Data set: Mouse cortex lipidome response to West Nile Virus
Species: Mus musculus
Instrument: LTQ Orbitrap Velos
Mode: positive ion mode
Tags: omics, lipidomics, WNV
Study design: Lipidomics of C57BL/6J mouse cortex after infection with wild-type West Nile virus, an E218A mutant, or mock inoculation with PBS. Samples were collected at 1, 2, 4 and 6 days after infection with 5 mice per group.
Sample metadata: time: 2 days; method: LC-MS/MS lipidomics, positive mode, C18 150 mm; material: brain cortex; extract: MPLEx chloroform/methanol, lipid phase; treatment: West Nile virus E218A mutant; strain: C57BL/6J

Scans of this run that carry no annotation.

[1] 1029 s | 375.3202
'358.1687' '3'
'357.3027' '15'
'319.1368' '100'
'263.1065' '8'

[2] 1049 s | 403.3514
'388.7976' '5'
'381.2549' '5'
'343.9668' '4'
'284.2656' '100'
'283.2628' '28'
'270.8763' '5'
'249.1350' '5'
'193.0990' '4'
'185.0812' '4'
'170.9586' '5'
'143.0246' '5'
'138.9121' '4'
'128.9518' '5'
'103.8610' '5'

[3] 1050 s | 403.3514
'386.4597' '27'
'385.2903' '83'
'371.2619' '14'
'361.2424' '10'
'359.2712' '17'
'358.4133' '50'
'357.0276' '11'
'343.2382' '20'
'340.3423' '34'
'329.1803' '29'
'328.3093' '13'
'284.2262' '100'
'283.2006' '71'
'149.1424' '10'

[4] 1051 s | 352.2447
'350.2105' '28'
'335.3052' '15'
'334.1306' '5'
'311.2664' '7'
'310.1231' '5'
'307.2786' '6'
'306.2686' '84'
'281.3162' '6'
'211.0498' '10'
'210.0117' '76'
'194.0744' '100'
'192.9842' '62'
'166.0321' '20'
'165.1405' '53'

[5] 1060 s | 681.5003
'443.7871' '5'
'426.2564' '5'
'302.8341' '5'
'224.7921' '5'
'206.0563' '7'
'195.0390' '5'
'194.1151' '13'
'185.0761' '12'
'184.0727' '100'
'178.8058' '5'
'165.0086' '4'
'146.9813' '7'
'106.8641' '6'
'101.0594' '10'

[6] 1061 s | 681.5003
'663.3419' '46'
'645.4647' '22'
'623.5540' '100'
'605.4640' '64'
'540.4052' '24'
'496.2722' '21'
'384.2135' '22'
'352.3407' '41'
'328.2176' '18'
'316.3058' '21'
'294.2212' '50'
'282.2129' '21'
'276.1868' '26'
'184.0933' '47'

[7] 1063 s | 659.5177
'642.5876' '100'
'641.4371' '52'
'614.4338' '27'
'601.6680' '16'
'600.6398' '34'
'599.3649' '21'
'598.2968' '28'
'561.3316' '20'
'559.5404' '15'
'519.4188' '17'
'518.3804' '36'
'498.2735' '23'
'474.4002' '37'
'460.3560' '21'

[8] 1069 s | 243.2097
'215.1993' '60'
'201.1836' '26'
'197.1830' '11'
'187.2272' '100'
'177.1214' '9'
'173.1859' '31'
'161.0595' '20'
'159.1386' '34'
'149.1751' '5'
'147.1420' '29'
'133.1070' '12'
'131.1118' '16'
'119.0640' '8'

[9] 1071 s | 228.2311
'218.0759' '12'
'210.1400' '50'
'192.2158' '48'
'177.0357' '11'
'170.9045' '10'
'158.1187' '11'
'149.1187' '11'
'144.0726' '21'
'130.0777' '20'
'128.1008' '11'
'116.0839' '25'
'102.1387' '100'
'100.0091' '27'
'56.9918' '11'

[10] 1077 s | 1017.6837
'522.3547' '6'
'496.3389' '26'
'478.3285' '5'
'184.0729' '100'
'104.1069' '19'

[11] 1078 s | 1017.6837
'679.4258' '9'
'625.4824' '42'
'536.3922' '6'
'522.9877' '4'
'522.3315' '100'
'510.4423' '7'
'504.3194' '12'
'496.3419' '94'
'478.3398' '15'

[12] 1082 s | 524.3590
'524.3607' '7'
'506.3495' '4'
'186.0772' '26'
'185.0765' '37'
'184.0728' '100'
'104.1068' '7'

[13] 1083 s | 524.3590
'506.3699' '100'
'504.4673' '4'
'186.0273' '21'
'185.0327' '30'
'184.0473' '65'

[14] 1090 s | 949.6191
'933.5516' '13'
'932.6422' '22'
'931.7273' '100'
'905.9117' '18'
'890.6432' '30'
'761.5286' '13'
'653.9516' '16'
'641.6740' '19'
'559.4366' '13'
'522.6202' '18'
'496.3116' '48'
'427.4405' '33'
'426.4014' '75'
'408.1463' '17'

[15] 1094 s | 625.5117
'607.5121' '12'
'599.9052' '5'
'535.1811' '5'
'507.4214' '7'
'484.4200' '7'
'484.3354' '6'
'467.3817' '8'
'341.3024' '9'
'301.1588' '6'
'185.0766' '23'
'184.0726' '100'
'180.0827' '5'
'169.0040' '5'
'104.1067' '86'

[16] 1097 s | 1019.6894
'186.0770' '5'
'185.0764' '16'
'184.0728' '100'
'124.9995' '4'
'105.1100' '3'
'104.1068' '20'

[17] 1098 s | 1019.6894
'627.5176' '12'
'626.4557' '55'
'625.4170' '33'
'524.3420' '16'
'523.3585' '100'
'522.3538' '89'
'511.3650' '10'
'505.4029' '8'
'504.3173' '9'
'498.4012' '15'
'497.3473' '92'
'496.3323' '92'
'479.3474' '16'
'478.3546' '13'

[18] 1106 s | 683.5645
'665.4745' '24'
'625.5127' '89'
'607.4904' '52'
'498.4311' '21'
'386.3077' '25'
'354.2984' '34'
'296.2899' '33'
'294.3065' '100'
'286.1468' '21'
'280.2342' '61'
'256.1500' '30'
'210.0518' '25'
'198.1383' '28'
'172.0505' '28'

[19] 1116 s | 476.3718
'476.3670' '21'
'458.2406' '17'
'434.2367' '5'
'433.1975' '86'
'416.1762' '5'
'415.2065' '100'

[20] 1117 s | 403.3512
'394.3452' '4'
'354.8013' '4'
'284.2658' '100'
'283.2623' '35'
'247.9778' '4'
'227.0979' '3'
'214.8111' '4'
'199.9218' '4'
'197.8070' '4'
'180.8800' '4'
'177.0328' '3'
'155.8302' '4'
'152.9496' '4'
'118.0900' '4'

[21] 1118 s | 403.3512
'388.0744' '16'
'385.9315' '10'
'385.1656' '90'
'381.1525' '48'
'347.1985' '45'
'343.1823' '33'
'329.1664' '20'
'323.6781' '18'
'291.1947' '41'
'287.8564' '34'
'283.3149' '100'
'268.3069' '20'
'241.2632' '27'
'173.1087' '65'

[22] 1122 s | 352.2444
'335.3218' '95'
'334.3387' '100'
'316.2808' '6'
'310.2101' '6'
'306.2884' '17'
'239.2121' '15'
'238.1711' '9'
'225.1080' '6'
'224.1389' '9'
'194.1260' '53'
'193.1281' '37'
'166.0315' '6'
'164.9768' '6'
'164.0073' '6'

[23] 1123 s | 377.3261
'369.2709' '11'
'360.2416' '64'
'359.2621' '49'
'332.9917' '11'
'321.2000' '16'
'316.1832' '12'
'305.1241' '11'
'265.1261' '18'
'250.2187' '16'
'231.2459' '9'
'195.1124' '100'
'190.0696' '9'
'173.1341' '15'
'147.0209' '10'

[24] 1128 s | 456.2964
'315.2788' '100'
'314.2762' '22'
'313.2725' '35'
'284.2849' '4'

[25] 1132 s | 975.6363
'958.5636' '9'
'957.4938' '24'
'915.5232' '12'
'914.6230' '100'
'913.5377' '30'
'888.4073' '9'
'716.7819' '4'
'709.5590' '4'
'522.3558' '23'
'504.1840' '4'
'500.3578' '13'
'499.3078' '16'
'498.3122' '13'
'438.1408' '11'

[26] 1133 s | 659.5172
'643.3423' '10'
'642.5605' '100'
'641.4292' '57'
'614.1380' '9'
'599.6020' '14'
'598.1222' '51'
'596.3124' '10'
'561.4628' '13'
'518.5328' '20'
'460.2518' '60'
'459.3267' '18'
'393.0501' '9'
'206.0838' '13'
'184.0915' '11'

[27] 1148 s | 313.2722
'257.1749' '21'
'239.3026' '100'
'191.2330' '13'
'109.0800' '10'
'89.1048' '5'

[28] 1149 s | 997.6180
'979.6069' '13'
'938.7225' '5'
'936.6241' '13'
'931.5363' '4'
'544.3304' '100'

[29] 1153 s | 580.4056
'522.3505' '12'
'439.3008' '11'
'217.1065' '5'
'184.0728' '100'
'127.0389' '3'
'104.1067' '11'

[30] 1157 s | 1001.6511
'984.5851' '40'
'983.4221' '49'
'965.6965' '25'
'958.5585' '37'
'951.8429' '22'
'944.5875' '20'
'943.0819' '26'
'941.4778' '33'
'881.4889' '23'
'877.7495' '34'
'548.3019' '100'
'522.5565' '76'
'480.5028' '27'
'476.2983' '38'

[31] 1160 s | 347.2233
'331.2154' '14'
'330.2335' '100'
'329.2927' '25'
'265.0326' '18'
'264.1339' '36'
'206.9366' '8'
'206.1000' '92'
'193.1860' '6'
'170.1747' '26'
'137.0697' '4'

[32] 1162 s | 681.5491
'672.8242' '17'
'663.3570' '18'
'623.4733' '100'
'605.0790' '6'
'583.3832' '6'
'540.5139' '5'
'463.4074' '5'
'384.3150' '5'
'341.3288' '10'
'328.2643' '5'
'308.1470' '6'
'296.2526' '4'
'292.1709' '30'
'184.0166' '5'

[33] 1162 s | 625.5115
'607.5013' '5'
'589.4914' '4'
'507.4116' '5'
'467.3827' '3'
'445.2558' '5'
'343.3142' '5'
'341.3045' '5'
'283.0166' '4'
'185.0766' '21'
'184.0727' '100'
'104.1068' '15'

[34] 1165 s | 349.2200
'332.2012' '100'
'331.1888' '6'
'266.1308' '43'
'208.0404' '31'
'170.1495' '11'

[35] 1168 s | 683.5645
'665.4183' '41'
'627.4127' '52'
'625.6334' '100'
'624.4406' '32'
'607.5436' '58'
'498.4035' '14'
'386.2482' '17'
'296.2995' '27'
'294.2093' '87'
'286.3240' '19'
'280.2870' '41'
'269.2526' '19'
'210.1146' '23'
'172.1839' '26'

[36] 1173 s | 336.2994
'319.2841' '100'
'318.3108' '23'
'301.3765' '17'
'295.2789' '13'
'293.1461' '62'
'280.1183' '20'
'278.2051' '10'
'264.0915' '17'
'252.2074' '27'
'234.2515' '19'
'182.1461' '11'
'177.1834' '19'
'139.1569' '12'
'123.0882' '18'

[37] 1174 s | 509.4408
'509.4363' '5'
'453.2178' '4'
'422.2693' '5'
'389.3029' '5'
'355.3046' '4'
'342.3048' '4'
'340.2934' '4'
'302.9659' '4'
'268.2708' '7'
'184.0728' '22'
'156.0130' '12'
'155.0099' '100'
'98.9837' '7'
'95.0853' '7'

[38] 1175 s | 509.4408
'491.3494' '13'
'422.2328' '100'
'421.2530' '21'
'411.2875' '5'

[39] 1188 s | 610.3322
'549.1312' '7'
'425.3252' '100'
'415.0345' '6'
'400.9844' '9'
'355.0689' '76'
'341.3036' '8'
'299.0611' '13'
'285.0084' '22'
'281.0507' '10'
'239.0950' '11'
'221.0839' '23'
'184.0730' '10'
'159.0648' '7'
'149.0447' '13'

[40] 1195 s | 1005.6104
'987.5665' '16'
'968.8740' '4'
'959.7983' '3'
'946.6799' '4'
'944.7025' '6'
'526.2509' '27'
'525.3984' '32'
'524.2952' '14'
'480.3531' '100'
'465.2346' '3'
'464.3675' '3'
'463.1921' '8'
'462.2921' '18'
'339.3079' '17'

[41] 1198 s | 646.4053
'628.3564' '6'
'602.3567' '3'
'183.9850' '100'

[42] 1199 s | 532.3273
'514.2914' '100'
'512.3964' '3'
'489.2721' '3'
'487.2938' '30'
'471.3458' '4'
'431.3036' '6'
'391.2682' '27'
'390.2437' '4'
'389.2824' '4'

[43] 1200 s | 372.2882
'356.1017' '12'
'355.1613' '14'
'354.3092' '96'
'331.3757' '20'
'330.1200' '12'
'329.3714' '9'
'327.0445' '16'
'316.3328' '12'
'313.2894' '14'
'283.3403' '100'
'266.0815' '9'
'206.1964' '18'
'132.9302' '10'
'115.0213' '9'

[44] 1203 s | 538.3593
'419.8487' '14'
'417.0312' '37'
'397.2935' '100'
'339.2885' '95'
'301.0581' '47'
'300.0615' '20'
'299.0603' '40'
'283.0475' '31'
'282.0523' '19'
'281.0506' '37'
'273.9789' '14'
'255.2313' '13'
'184.0728' '83'
'149.0445' '52'

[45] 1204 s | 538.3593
'521.1956' '31'
'520.2944' '18'
'505.0413' '12'
'493.4114' '13'
'480.2903' '100'
'477.2093' '6'
'475.4481' '4'
'436.1117' '4'
'397.2619' '17'
'255.1343' '9'

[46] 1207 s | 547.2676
'538.3754' '8'
'530.4860' '25'
'529.3862' '100'
'528.4564' '31'
'503.3710' '8'
'502.3626' '17'
'501.3568' '10'
'491.3099' '93'
'487.4099' '8'
'422.3137' '7'
'339.3775' '10'
'287.2556' '9'
'281.1909' '8'
'221.0107' '41'

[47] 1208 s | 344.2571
'334.1355' '30'
'299.2022' '41'
'284.1104' '59'
'283.1395' '62'
'243.1221' '100'
'187.1355' '38'
'143.1905' '15'
'88.1244' '85'

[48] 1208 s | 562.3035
'553.7563' '7'
'545.3257' '14'
'544.3905' '50'
'543.4733' '17'
'519.2532' '11'
'517.3724' '16'
'506.2793' '35'
'504.3589' '75'
'502.4223' '17'
'499.2758' '14'
'464.4650' '9'
'433.1194' '100'
'421.3615' '20'
'380.1985' '7'

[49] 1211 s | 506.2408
'489.4061' '71'
'488.6931' '93'
'487.9508' '100'
'450.3014' '31'
'445.2599' '53'
'443.3772' '39'
'423.4317' '44'
'408.2076' '27'
'399.9940' '33'
'343.3812' '29'
'304.3715' '32'
'297.0485' '20'
'275.1010' '59'
'268.2672' '36'

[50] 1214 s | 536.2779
'435.1583' '100'
'434.1561' '46'
'433.1523' '6'
'415.0355' '27'
'379.0954' '30'
'378.0934' '20'
'377.0900' '7'
'359.0276' '8'
'344.9737' '7'
'299.0608' '50'
'281.0503' '37'
'221.0832' '5'
'184.0728' '77'
'149.0444' '24'

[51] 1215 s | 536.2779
'519.1690' '60'
'518.4301' '61'
'503.1866' '26'
'495.2819' '4'
'491.2553' '9'
'480.2897' '4'
'479.4007' '5'
'475.3300' '8'
'435.1303' '100'
'434.1362' '43'
'433.1869' '5'
'341.3537' '5'
'281.0147' '16'
'184.0526' '24'

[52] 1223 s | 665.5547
'648.5011' '15'
'647.2841' '13'
'614.0372' '8'
'609.4991' '16'
'608.3007' '10'
'607.5632' '100'
'567.3086' '8'
'550.4092' '7'
'545.4050' '9'
'525.3181' '13'
'524.4302' '9'
'522.2138' '8'
'465.4639' '7'
'439.2341' '8'

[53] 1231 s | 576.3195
'531.2739' '4'
'397.1969' '3'
'263.1270' '16'
'133.0643' '13'
'119.0851' '100'

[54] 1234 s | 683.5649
'665.3304' '28'
'627.3636' '11'
'625.4960' '100'
'607.5761' '12'
'596.4769' '23'
'595.6138' '15'
'386.3158' '16'
'316.1247' '35'
'294.2661' '78'
'280.2138' '15'
'277.1446' '22'
'276.2567' '13'
'210.1299' '26'
'172.1692' '28'

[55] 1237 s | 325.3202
'307.1957' '70'
'284.3291' '13'
'283.2444' '11'
'271.1760' '9'
'269.1775' '13'
'267.1339' '15'
'255.2521' '17'
'253.2384' '100'
'251.0789' '10'
'235.1947' '19'
'217.1458' '29'
'193.2083' '12'
'137.0397' '9'
'109.0222' '12'

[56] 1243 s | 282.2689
'265.1993' '100'
'264.2102' '17'
'247.1937' '37'
'246.2211' '7'
'245.1789' '4'

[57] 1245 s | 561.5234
'543.2300' '5'
'365.2305' '10'
'364.4402' '4'
'282.2234' '52'
'281.2089' '100'
'280.2021' '49'
'265.2330' '7'
'264.2549' '13'
'263.2610' '8'
'247.2046' '5'
'246.2088' '6'

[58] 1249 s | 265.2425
'247.1754' '100'
'245.3113' '14'
'219.1135' '6'
'180.9850' '6'
'175.1298' '3'
'162.0346' '4'
'150.1548' '7'
'138.1703' '6'
'137.0991' '7'
'136.1796' '4'
'123.0833' '4'
'121.0035' '4'
'109.1150' '6'
'105.0813' '5'

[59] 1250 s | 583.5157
'566.4432' '9'
'565.2670' '100'
'523.2585' '13'
'498.2127' '9'
'485.2184' '5'
'483.3397' '5'
'473.1664' '9'
'443.9791' '7'
'443.3645' '16'
'442.3828' '69'
'427.0941' '5'
'341.2476' '27'
'304.2335' '12'
'287.2015' '6'

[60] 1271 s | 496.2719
'478.3038' '94'
'451.4619' '100'
'450.4764' '49'
'440.4779' '20'
'436.2603' '29'
'435.1313' '45'
'424.5182' '48'
'406.4527' '43'
'296.2094' '55'
'233.1632' '90'
'196.2401' '27'
